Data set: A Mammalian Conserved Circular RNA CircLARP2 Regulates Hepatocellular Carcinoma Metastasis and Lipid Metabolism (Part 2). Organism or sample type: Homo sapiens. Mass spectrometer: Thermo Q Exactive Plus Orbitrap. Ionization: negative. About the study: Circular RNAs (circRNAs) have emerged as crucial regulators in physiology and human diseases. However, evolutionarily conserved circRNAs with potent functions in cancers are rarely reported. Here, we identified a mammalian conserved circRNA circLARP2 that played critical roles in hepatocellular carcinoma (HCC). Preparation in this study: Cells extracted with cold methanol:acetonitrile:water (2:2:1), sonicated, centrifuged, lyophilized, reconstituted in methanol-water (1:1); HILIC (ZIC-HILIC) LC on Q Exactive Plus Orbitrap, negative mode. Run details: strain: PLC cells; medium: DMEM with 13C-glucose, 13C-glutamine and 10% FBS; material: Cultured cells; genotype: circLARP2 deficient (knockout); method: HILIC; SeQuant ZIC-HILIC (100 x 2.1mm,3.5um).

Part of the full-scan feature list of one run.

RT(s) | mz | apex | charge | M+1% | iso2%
831 | 154.974 | 2.1e5 | - | - | -
831 | 776.569 | 1.9e5 | - | - | -
831 | 851.590 | 1.7e5 | - | - | -
831 | 464.878 | 1.6e5 | - | - | -
831 | 777.572 | 1.6e5 | - | - | -
831 | 184.950 | 1.3e5 | - | - | -
831 | 248.960 | 7.6e5 | - | - | -
831 | 316.948 | 4.2e5 | - | - | -
831 | 763.524 | 4.0e5 | 1 | 74 | 45
831 | 128.878 | 3.9e5 | - | - | -
831 | 599.321 | 3.3e5 | - | - | -
831 | 230.956 | 3.2e5 | - | - | -
831 | 789.544 | 2.9e5 | 1 | 70 | -
831 | 602.331 | 2.8e5 | - | - | -
831 | 788.546 | 2.8e5 | - | - | -
831 | 766.535 | 2.3e5 | - | - | -
831 | 775.565 | 2.3e5 | - | - | -
831 | 772.554 | 2.2e5 | - | - | -
831 | 872.588 | 2.1e5 | - | - | -
831 | 771.551 | 2.1e5 | - | - | -
831 | 786.532 | 2.0e5 | - | - | -
831 | 213.044 | 1.6e5 | - | - | -
831 | 384.936 | 1.5e5 | - | - | -
831 | 368.889 | 2.8e5 | - | - | -
831 | 299.919 | 1.7e5 | - | - | -
831 | 792.556 | 1.6e5 | 1 | 62 | -
831 | 609.354 | 1.5e5 | - | - | -
831 | 604.337 | 1.4e5 | - | - | -
832 | 232.915 | 3.8e5 | - | - | -
832 | 300.902 | 3.3e5 | - | - | -
832 | 238.932 | 2.1e5 | - | - | -
832 | 209.919 | 1.9e5 | - | - | -
832 | 320.871 | 1.5e5 | - | - | -
832 | 126.881 | 6.3e5 | - | - | -
832 | 166.924 | 5.6e5 | - | - | -
832 | 318.875 | 1.8e5 | - | - | -
832 | 380.845 | 1.5e5 | - | - | -
832 | 129.976 | 4.9e5 | - | - | -
832 | 760.514 | 4.7e5 | 1 | 65 | 49
832 | 170.833 | 3.9e5 | - | - | -
832 | 773.558 | 3.0e5 | 1 | 74 | -
832 | 119.947 | 2.9e5 | - | - | -
832 | 168.836 | 2.8e5 | - | - | -
832 | 102.957 | 2.8e5 | - | - | -
832 | 172.830 | 2.4e5 | - | - | -
832 | 170.871 | 2.3e5 | - | - | -
832 | 110.976 | 2.2e5 | - | - | -
832 | 386.862 | 2.2e5 | - | - | -
832 | 770.547 | 2.1e5 | - | - | -
832 | 787.533 | 1.9e5 | - | - | -
832 | 266.032 | 1.8e5 | - | - | -
832 | 834.529 | 1.8e5 | - | - | -
832 | 769.544 | 1.7e5 | - | - | -
832 | 154.898 | 1.6e5 | - | - | -
832 | 813.542 | 1.6e5 | 1 | 65 | -
832 | 614.371 | 1.6e5 | - | - | -
832 | 187.861 | 1.6e5 | - | - | -
832 | 612.364 | 1.5e5 | - | - | -
832 | 448.833 | 1.5e5 | - | - | -
832 | 767.537 | 1.4e5 | - | - | -
832 | 601.327 | 1.4e5 | - | - | -
832 | 611.361 | 1.3e5 | - | - | -
833 | 231.932 | 7.8e5 | - | - | -
833 | 259.934 | 3.0e5 | - | - | -
833 | 150.948 | 2.1e5 | - | - | -
833 | 172.868 | 1.8e5 | - | - | -
833 | 249.041 | 1.7e5 | - | - | -
833 | 327.921 | 1.6e5 | - | - | -
833 | 181.917 | 1.5e5 | - | - | -
833 | 339.877 | 1.4e5 | - | - | -
833 | 155.874 | 7.3e5 | - | - | -
833 | 187.942 | 5.9e5 | - | - | -
833 | 219.845 | 4.8e5 | - | - | -
833 | 157.872 | 3.3e5 | - | - | -
833 | 255.822 | 2.3e5 | - | - | -
833 | 791.553 | 2.0e5 | - | - | -
833 | 257.819 | 1.9e5 | - | - | -
833 | 233.861 | 1.5e5 | - | - | -
833 | 242.976 | 2.9e5 | - | - | -
833 | 132.923 | 1.9e5 | - | - | -
833 | 167.837 | 9.1e5 | - | - | -
833 | 119.907 | 5.2e5 | - | - | -
833 | 215.922 | 4.0e5 | - | - | -
833 | 185.911 | 3.6e5 | - | - | -
833 | 221.025 | 3.2e5 | - | - | -
833 | 206.824 | 2.5e5 | - | - | -
833 | 243.953 | 1.9e5 | - | - | -
833 | 163.897 | 1.8e5 | - | - | -
833 | 121.904 | 1.5e5 | - | - | -
833 | 153.868 | 1.5e5 | - | - | -
833 | 234.912 | 1.5e5 | - | - | -
834 | 171.831 | 5.4e5 | - | - | -
834 | 118.927 | 4.9e5 | - | - | -
834 | 135.895 | 4.0e5 | - | - | -
834 | 118.900 | 3.4e5 | - | - | -
834 | 160.935 | 3.3e5 | - | - | -
834 | 150.889 | 2.9e5 | - | - | -
834 | 227.796 | 2.9e5 | - | - | -
834 | 261.775 | 2.0e5 | - | - | -
834 | 132.900 | 1.8e5 | - | - | -
